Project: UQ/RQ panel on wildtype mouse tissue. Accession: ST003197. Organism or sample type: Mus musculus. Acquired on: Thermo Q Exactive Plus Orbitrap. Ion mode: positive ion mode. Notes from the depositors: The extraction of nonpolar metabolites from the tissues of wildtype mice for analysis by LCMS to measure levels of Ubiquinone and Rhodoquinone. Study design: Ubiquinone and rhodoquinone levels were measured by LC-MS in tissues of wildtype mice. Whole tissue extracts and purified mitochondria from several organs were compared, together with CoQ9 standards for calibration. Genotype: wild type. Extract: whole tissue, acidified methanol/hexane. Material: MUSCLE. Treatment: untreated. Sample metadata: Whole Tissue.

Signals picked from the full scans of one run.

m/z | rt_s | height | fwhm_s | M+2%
839.122 | 251 | 1.8e4 | 9 | -
776.455 | 251 | 1.6e4 | 25 | -
772.621 | 252 | 4.4e4 | 7 | -
887.723 | 252 | 4.0e4 | 3 | -
717.566 | 252 | 3.3e4 | 17 | -
812.662 | 252 | 2.7e4 | 7 | -
923.634 | 252 | 2.7e4 | 6 | -
801.618 | 252 | 2.5e4 | 4 | -
724.590 | 252 | 2.4e4 | 9 | -
960.711 | 252 | 2.3e4 | 4 | -
906.714 | 252 | 2.1e4 | 4 | -
725.450 | 252 | 2.0e4 | 14 | -
874.618 | 252 | 1.9e4 | 6 | -
976.742 | 252 | 1.6e4 | 7 | -
874.803 | 253 | 4.3e4 | 14 | -
765.066 | 253 | 4.2e4 | 12 | -
606.468 | 253 | 3.5e4 | 10 | -
742.578 | 253 | 3.3e4 | 14 | -
837.575 | 253 | 3.2e4 | 6 | -
704.516 | 253 | 3.2e4 | 14 | -
650.434 | 253 | 3.1e4 | 8 | -
968.681 | 253 | 3.0e4 | 6 | -
803.615 | 253 | 2.9e4 | 9 | -
727.427 | 253 | 2.8e4 | 16 | -
954.721 | 253 | 2.6e4 | 6 | -
945.730 | 253 | 2.4e4 | 5 | -
738.499 | 253 | 2.3e4 | 18 | -
916.787 | 253 | 2.3e4 | 12 | -
627.478 | 253 | 2.1e4 | 10 | -
823.625 | 253 | 3.5e4 | 5 | -
619.963 | 253 | 3.4e4 | 11 | -
888.758 | 253 | 3.3e4 | 9 | -
699.525 | 253 | 2.6e4 | 17 | -
684.560 | 254 | 3.2e4 | 7 | -
853.602 | 254 | 2.6e4 | 4 | -
900.659 | 254 | 2.5e4 | 4 | -
606.413 | 254 | 2.0e4 | 5 | -
697.520 | 254 | 2.0e4 | 9 | -
738.613 | 254 | 1.9e4 | 7 | -
876.654 | 254 | 1.7e4 | 9 | -
711.592 | 254 | 1.6e4 | 6 | -
681.499 | 255 | 3.9e4 | 15 | -
705.500 | 255 | 3.7e4 | 14 | -
701.540 | 255 | 3.7e4 | 19 | -
781.624 | 255 | 3.6e4 | 11 | -
967.656 | 255 | 3.2e4 | 4 | -
833.424 | 255 | 2.9e4 | 7 | -
754.622 | 255 | 2.5e4 | 14 | -
638.534 | 255 | 2.4e4 | 4 | -
650.444 | 255 | 2.0e4 | 5 | -
996.707 | 255 | 1.8e4 | 7 | -
744.440 | 255 | 1.8e4 | 26 | -
976.719 | 255 | 1.6e4 | 5 | -
838.641 | 255 | 4.2e4 | 6 | -
729.539 | 255 | 4.1e4 | 21 | -
800.584 | 255 | 3.8e4 | 6 | -
830.621 | 255 | 3.8e4 | 7 | -
726.591 | 255 | 3.4e4 | 18 | -
715.568 | 255 | 3.0e4 | 21 | -
617.495 | 255 | 3.0e4 | 4 | -
646.465 | 255 | 2.4e4 | 9 | -
974.730 | 255 | 2.1e4 | 3 | -
990.732 | 255 | 2.1e4 | 14 | -
633.989 | 255 | 1.6e4 | 12 | -
882.286 | 255 | 1.5e4 | 10 | -
616.467 | 256 | 4.2e4 | 21 | -
766.534 | 256 | 4.1e4 | 5 | -
733.555 | 256 | 3.9e4 | 31 | -
840.561 | 256 | 3.7e4 | 17 | -
879.287 | 256 | 3.7e4 | 10 | 87
652.555 | 256 | 3.6e4 | 16 | -
943.729 | 256 | 3.6e4 | 9 | -
904.673 | 256 | 3.5e4 | 6 | -
816.659 | 256 | 3.4e4 | 14 | -
794.089 | 256 | 3.3e4 | 10 | -
689.525 | 256 | 3.1e4 | 7 | -
957.720 | 256 | 3.1e4 | 7 | -
643.522 | 256 | 2.9e4 | 21 | -
860.689 | 256 | 2.7e4 | 5 | -
765.537 | 256 | 2.7e4 | 6 | -
640.525 | 256 | 2.7e4 | 6 | -
612.358 | 256 | 2.4e4 | 48 | -
703.558 | 256 | 2.2e4 | 6 | -
710.597 | 256 | 2.1e4 | 17 | -
966.704 | 256 | 2.0e4 | 3 | -
852.122 | 256 | 2.0e4 | 10 | -
718.542 | 256 | 1.9e4 | 4 | -
636.531 | 256 | 1.6e4 | 4 | -
874.636 | 256 | 1.6e4 | 6 | -
829.609 | 256 | 3.5e4 | 9 | -
828.628 | 256 | 3.3e4 | 6 | -
768.620 | 256 | 3.1e4 | 14 | -
618.412 | 256 | 2.9e4 | 10 | -
992.728 | 256 | 1.6e4 | 6 | -
800.612 | 257 | 3.8e4 | 4 | -
916.671 | 257 | 3.8e4 | 10 | -
837.586 | 257 | 3.7e4 | 10 | -
684.545 | 257 | 3.2e4 | 15 | -
687.510 | 257 | 3.2e4 | 10 | -
804.606 | 257 | 2.9e4 | 14 | -
756.587 | 257 | 2.7e4 | 8 | -
845.649 | 257 | 2.3e4 | 11 | -
975.726 | 257 | 2.1e4 | 7 | -
875.784 | 257 | 2.0e4 | 9 | -
797.639 | 258 | 4.0e4 | 16 | -
802.632 | 258 | 2.9e4 | 10 | -
611.612 | 258 | 2.7e4 | 2 | -
754.508 | 258 | 2.6e4 | 23 | -
676.500 | 258 | 2.4e4 | 6 | -
989.722 | 258 | 2.2e4 | 10 | -
875.631 | 258 | 2.1e4 | 14 | -
622.539 | 258 | 1.9e4 | 12 | -
798.663 | 258 | 4.3e4 | 5 | -
702.534 | 258 | 4.2e4 | 29 | -
790.554 | 258 | 2.6e4 | 4 | -
683.545 | 258 | 1.9e4 | 7 | -
710.478 | 259 | 4.1e4 | 11 | -
815.659 | 259 | 4.1e4 | 3 | -
798.670 | 259 | 3.9e4 | 10 | -
750.075 | 259 | 3.6e4 | 9 | -
795.542 | 259 | 3.5e4 | 3 | -
877.596 | 259 | 3.1e4 | 14 | -
961.735 | 259 | 3.0e4 | 9 | -
873.628 | 259 | 2.1e4 | 8 | -
650.552 | 259 | 1.8e4 | 4 | -
601.447 | 259 | 1.7e4 | 4 | -
856.655 | 259 | 4.4e4 | 6 | -
820.599 | 259 | 4.2e4 | 22 | -
901.667 | 259 | 4.1e4 | 12 | -
827.606 | 259 | 4.0e4 | 10 | -
853.585 | 259 | 3.9e4 | 6 | -
723.471 | 259 | 3.8e4 | 10 | -
639.348 | 259 | 3.7e4 | 18 | -
944.711 | 259 | 3.5e4 | 12 | -
617.503 | 259 | 3.4e4 | 12 | -
637.389 | 259 | 3.3e4 | 22 | -
738.627 | 259 | 3.3e4 | 6 | -
956.740 | 259 | 3.2e4 | 7 | -
861.648 | 259 | 2.7e4 | 14 | -
727.594 | 259 | 2.7e4 | 13 | -
636.433 | 259 | 2.7e4 | 2 | -
890.642 | 259 | 2.6e4 | 12 | -
844.605 | 259 | 2.6e4 | 9 | -
653.465 | 259 | 2.5e4 | 13 | -
706.472 | 259 | 2.4e4 | 9 | -
805.585 | 259 | 2.2e4 | 6 | -
766.648 | 259 | 2.2e4 | 7 | -
643.445 | 259 | 2.1e4 | 15 | -
711.575 | 259 | 1.9e4 | 7 | -
789.899 | 259 | 1.6e4 | 29 | -
980.727 | 259 | 1.6e4 | 7 | -
796.651 | 260 | 4.0e4 | 14 | -
846.632 | 260 | 2.9e4 | 22 | -
638.569 | 260 | 2.7e4 | 11 | -
752.628 | 260 | 2.6e4 | 10 | -
762.570 | 260 | 2.5e4 | 10 | -
767.514 | 260 | 2.4e4 | 12 | -
993.694 | 260 | 1.9e4 | 3 | -
781.520 | 260 | 1.6e4 | 6 | -
695.442 | 261 | 2.8e4 | 5 | -
808.115 | 261 | 2.3e4 | 7 | -
614.488 | 261 | 4.4e4 | 22 | -
700.552 | 261 | 3.2e4 | 10 | -
900.678 | 261 | 3.1e4 | 10 | -
821.598 | 261 | 3.0e4 | 6 | -
843.596 | 261 | 2.7e4 | 8 | -
693.010 | 261 | 1.6e4 | 6 | -
808.675 | 262 | 3.8e4 | 10 | -
969.698 | 262 | 3.4e4 | 9 | -
618.411 | 262 | 3.2e4 | 3 | -
626.595 | 262 | 2.6e4 | 5 | -
654.474 | 262 | 2.0e4 | 4 | -
981.712 | 262 | 2.0e4 | 14 | -
629.607 | 262 | 1.8e4 | 18 | -
722.031 | 262 | 1.6e4 | 5 | -
809.547 | 263 | 3.7e4 | 3 | -
950.699 | 263 | 3.7e4 | 7 | -
825.600 | 263 | 3.6e4 | 7 | -
961.718 | 263 | 3.6e4 | 8 | -
633.421 | 263 | 3.2e4 | 8 | -
972.742 | 263 | 3.2e4 | 14 | -
765.506 | 263 | 3.0e4 | 9 | -
833.591 | 263 | 3.0e4 | 11 | -
995.693 | 263 | 2.9e4 | 15 | -
666.445 | 263 | 2.9e4 | 6 | -
975.742 | 263 | 2.7e4 | 6 | -
818.599 | 263 | 2.6e4 | 41 | -
821.607 | 263 | 2.5e4 | 12 | -
974.732 | 263 | 2.5e4 | 10 | -
979.704 | 263 | 2.5e4 | 18 | -
792.527 | 263 | 2.4e4 | 6 | -
990.740 | 263 | 2.4e4 | 17 | -
646.623 | 263 | 1.8e4 | 14 | -
613.347 | 263 | 1.6e4 | 17 | -
602.603 | 263 | 1.5e4 | 16 | -
865.152 | 263 | 4.2e4 | 7 | -
743.419 | 263 | 4.1e4 | 30 | -
957.715 | 263 | 4.0e4 | 6 | -
963.736 | 263 | 3.5e4 | 8 | -
627.383 | 263 | 3.4e4 | 21 | -
817.586 | 263 | 3.3e4 | 6 | -
667.419 | 263 | 3.2e4 | 26 | -
784.627 | 263 | 3.1e4 | 9 | -
650.433 | 263 | 2.6e4 | 9 | -
745.583 | 263 | 2.0e4 | 4 | -
620.530 | 263 | 1.9e4 | 16 | -
685.542 | 263 | 1.6e4 | 6 | -
878.605 | 263 | 1.6e4 | 7 | -
836.602 | 264 | 4.1e4 | 6 | -
689.514 | 264 | 3.8e4 | 4 | -
743.570 | 264 | 3.3e4 | 7 | -
970.731 | 264 | 3.2e4 | 15 | -
605.533 | 264 | 2.4e4 | 18 | -
678.580 | 264 | 2.0e4 | 4 | -
798.541 | 264 | 1.8e4 | 4 | -
826.673 | 264 | 3.2e4 | 9 | -
694.601 | 264 | 2.9e4 | 10 | -
879.748 | 264 | 2.5e4 | 8 | -
781.643 | 264 | 1.9e4 | 3 | -
894.176 | 265 | 2.8e4 | 5 | -
960.730 | 265 | 2.5e4 | 20 | -
711.561 | 265 | 1.6e4 | 7 | -
741.577 | 266 | 3.1e4 | 14 | -
965.728 | 266 | 3.0e4 | 7 | -
880.742 | 266 | 2.5e4 | 5 | -
854.710 | 266 | 2.5e4 | 16 | -
715.448 | 266 | 2.4e4 | 16 | -
795.660 | 266 | 1.8e4 | 4 | -
980.743 | 266 | 1.8e4 | 9 | -
754.645 | 266 | 1.7e4 | 5 | -
843.692 | 266 | 4.0e4 | 2 | -
717.554 | 266 | 2.7e4 | 7 | -
646.455 | 266 | 2.7e4 | 17 | -
714.549 | 266 | 2.4e4 | 25 | -
700.411 | 266 | 2.4e4 | 4 | -
609.364 | 266 | 2.2e4 | 4 | -
664.572 | 266 | 2.0e4 | 7 | -
688.402 | 266 | 1.9e4 | 26 | -
810.546 | 266 | 1.8e4 | 4 | -
987.721 | 266 | 1.6e4 | 4 | -
694.468 | 267 | 3.9e4 | 7 | -
971.738 | 267 | 3.2e4 | 12 | -
972.759 | 267 | 2.6e4 | 4 | -
698.554 | 267 | 2.5e4 | 9 | -
958.720 | 267 | 2.4e4 | 6 | -
710.623 | 267 | 1.9e4 | 2 | -
923.198 | 267 | 1.6e4 | 4 | -
876.641 | 267 | 1.8e4 | 7 | -
821.587 | 268 | 3.4e4 | 5 | -
656.501 | 268 | 3.1e4 | 16 | -
850.729 | 268 | 2.5e4 | 9 | -
617.426 | 268 | 1.9e4 | 4 | -
978.750 | 268 | 1.7e4 | 6 | -
753.639 | 268 | 1.6e4 | 4 | -
848.632 | 269 | 4.0e4 | 20 | -
681.502 | 269 | 3.9e4 | 7 | -
743.436 | 269 | 3.3e4 | 9 | -
692.485 | 269 | 2.1e4 | 5 | -
946.713 | 269 | 3.8e4 | 6 | -
957.713 | 269 | 3.7e4 | 2 | -
794.668 | 269 | 3.7e4 | 6 | -
849.638 | 269 | 3.5e4 | 6 | -
795.543 | 269 | 3.3e4 | 7 | -
651.448 | 269 | 2.6e4 | 25 | -
640.408 | 269 | 2.3e4 | 7 | -
606.414 | 269 | 2.2e4 | 22 | -
704.498 | 269 | 2.0e4 | 6 | -
969.712 | 270 | 3.4e4 | 5 | -
900.653 | 270 | 3.1e4 | 12 | -
853.599 | 270 | 2.9e4 | 5 | -
855.244 | 270 | 2.8e4 | 3 | -
792.549 | 270 | 2.2e4 | 8 | -
618.416 | 270 | 2.2e4 | 5 | -
703.517 | 270 | 2.0e4 | 9 | -
780.682 | 271 | 4.1e4 | 11 | -
796.681 | 271 | 3.9e4 | 14 | -
666.611 | 271 | 3.6e4 | 2 | -
878.752 | 271 | 3.2e4 | 5 | -
708.635 | 271 | 3.1e4 | 8 | -
678.594 | 271 | 3.0e4 | 11 | -
643.540 | 271 | 2.8e4 | 11 | -
692.620 | 271 | 2.6e4 | 6 | -
977.719 | 271 | 2.6e4 | 7 | -
875.620 | 271 | 2.6e4 | 9 | -
695.611 | 271 | 2.5e4 | 4 | -
636.573 | 271 | 2.1e4 | 10 | -
986.724 | 271 | 1.7e4 | 9 | -
789.581 | 271 | 4.1e4 | 4 | -
694.635 | 271 | 4.1e4 | 7 | -
685.568 | 271 | 4.0e4 | 6 | -
608.575 | 271 | 3.9e4 | 12 | -
605.545 | 271 | 3.5e4 | 9 | -
738.651 | 271 | 3.4e4 | 9 | -
750.510 | 271 | 3.4e4 | 10 | -
880.637 | 271 | 3.4e4 | 12 | -
809.538 | 271 | 3.2e4 | 15 | -
668.616 | 271 | 3.1e4 | 18 | -
699.598 | 271 | 3.0e4 | 5 | -
875.635 | 271 | 3.0e4 | 21 | -
630.470 | 271 | 2.7e4 | 6 | -
790.566 | 271 | 2.7e4 | 12 | -
742.614 | 271 | 2.7e4 | 4 | -
754.650 | 271 | 2.5e4 | 5 | -
690.510 | 271 | 2.4e4 | 6 | -
622.574 | 271 | 2.3e4 | 9 | -
743.609 | 272 | 3.9e4 | 4 | -
726.592 | 272 | 3.9e4 | 10 | -
756.606 | 272 | 3.8e4 | 6 | -
717.548 | 272 | 3.7e4 | 7 | -
847.622 | 272 | 3.5e4 | 6 | -
818.613 | 272 | 3.5e4 | 2 | -
653.474 | 272 | 3.3e4 | 26 | -
973.742 | 272 | 3.2e4 | 21 | -
793.681 | 272 | 2.7e4 | 7 | -
607.571 | 272 | 2.5e4 | 7 | -
629.572 | 272 | 2.4e4 | 3 | -
996.803 | 272 | 2.4e4 | 4 | -
683.548 | 272 | 2.2e4 | 11 | -
987.737 | 272 | 1.7e4 | 7 | -
988.724 | 272 | 1.7e4 | 13 | -
890.782 | 272 | 4.2e4 | 31 | -
876.789 | 272 | 4.2e4 | 4 | -
958.732 | 272 | 4.2e4 | 6 | -
853.717 | 272 | 4.1e4 | 23 | -
875.786 | 272 | 3.8e4 | 4 | -
873.751 | 272 | 3.8e4 | 7 | -
617.523 | 272 | 3.7e4 | 4 | -
805.578 | 272 | 3.5e4 | 4 | -
712.578 | 272 | 3.4e4 | 7 | -
729.618 | 272 | 3.3e4 | 4 | -
972.749 | 272 | 3.2e4 | 10 | -
727.595 | 272 | 3.1e4 | 3 | -
862.745 | 272 | 3.1e4 | 40 | -
975.728 | 272 | 3.0e4 | 6 | -
720.532 | 272 | 2.9e4 | 6 | -
722.639 | 272 | 2.8e4 | 7 | -
864.758 | 272 | 2.8e4 | 8 | -
740.619 | 272 | 2.7e4 | 5 | -
851.736 | 272 | 2.6e4 | 5 | -
846.754 | 272 | 2.4e4 | 3 | -
976.748 | 272 | 2.2e4 | 7 | -
985.745 | 272 | 2.1e4 | 10 | -
984.727 | 272 | 2.0e4 | 11 | -
901.667 | 273 | 4.4e4 | 6 | -
733.538 | 273 | 4.3e4 | 17 | -
852.738 | 273 | 4.3e4 | 8 | -
812.653 | 273 | 4.1e4 | 25 | -
777.551 | 273 | 4.0e4 | 7 | -
848.767 | 273 | 3.2e4 | 5 | -
751.512 | 273 | 3.1e4 | 4 | -
727.453 | 273 | 3.0e4 | 7 | -
666.629 | 273 | 2.4e4 | 5 | -
983.707 | 273 | 2.3e4 | 5 | -
638.656 | 273 | 2.2e4 | 4 | -
707.625 | 273 | 1.6e4 | 6 | -
851.600 | 274 | 3.8e4 | 14 | -
878.762 | 274 | 2.9e4 | 17 | -
751.651 | 274 | 2.2e4 | 3 | -
781.620 | 274 | 2.1e4 | 4 | -
640.588 | 274 | 1.9e4 | 3 | -
980.787 | 274 | 1.8e4 | 4 | -
764.676 | 274 | 4.1e4 | 10 | -
676.493 | 274 | 2.5e4 | 7 | -
664.598 | 274 | 2.1e4 | 9 | -
711.438 | 274 | 2.0e4 | 8 | -
767.522 | 274 | 1.8e4 | 4 | -
617.429 | 274 | 1.7e4 | 6 | -
874.629 | 274 | 1.6e4 | 3 | -
706.623 | 275 | 4.4e4 | 10 | -
950.684 | 275 | 4.3e4 | 13 | -
952.729 | 275 | 4.2e4 | 4 | -
957.709 | 275 | 4.1e4 | 15 | -
811.558 | 275 | 3.9e4 | 9 | -
834.731 | 275 | 3.6e4 | 6 | -
824.678 | 275 | 3.3e4 | 6 | -
775.447 | 275 | 3.3e4 | 16 | -
688.508 | 275 | 3.2e4 | 6 | -
879.756 | 275 | 2.8e4 | 4 | -
603.454 | 275 | 2.8e4 | 7 | -
978.801 | 275 | 2.5e4 | 3 | -
729.535 | 275 | 2.4e4 | 5 | -
974.727 | 275 | 2.4e4 | 2 | -
663.586 | 275 | 2.3e4 | 6 | -
702.536 | 275 | 2.2e4 | 6 | -
715.578 | 275 | 2.1e4 | 4 | -
676.483 | 275 | 2.1e4 | 6 | -
989.734 | 275 | 1.8e4 | 4 | -
862.497 | 275 | 1.8e4 | 10 | -
650.611 | 275 | 1.7e4 | 10 | -
930.711 | 275 | 4.4e4 | 6 | -
965.730 | 275 | 4.3e4 | 8 | -
661.438 | 275 | 4.1e4 | 3 | -
795.542 | 275 | 3.8e4 | 10 | -
816.654 | 275 | 3.6e4 | 5 | -
600.470 | 275 | 3.5e4 | 79 | -
716.551 | 275 | 3.2e4 | 15 | -
622.429 | 275 | 3.2e4 | 4 | -
948.709 | 275 | 3.2e4 | 4 | -
880.636 | 275 | 3.1e4 | 4 | -
964.759 | 275 | 3.0e4 | 4 | -
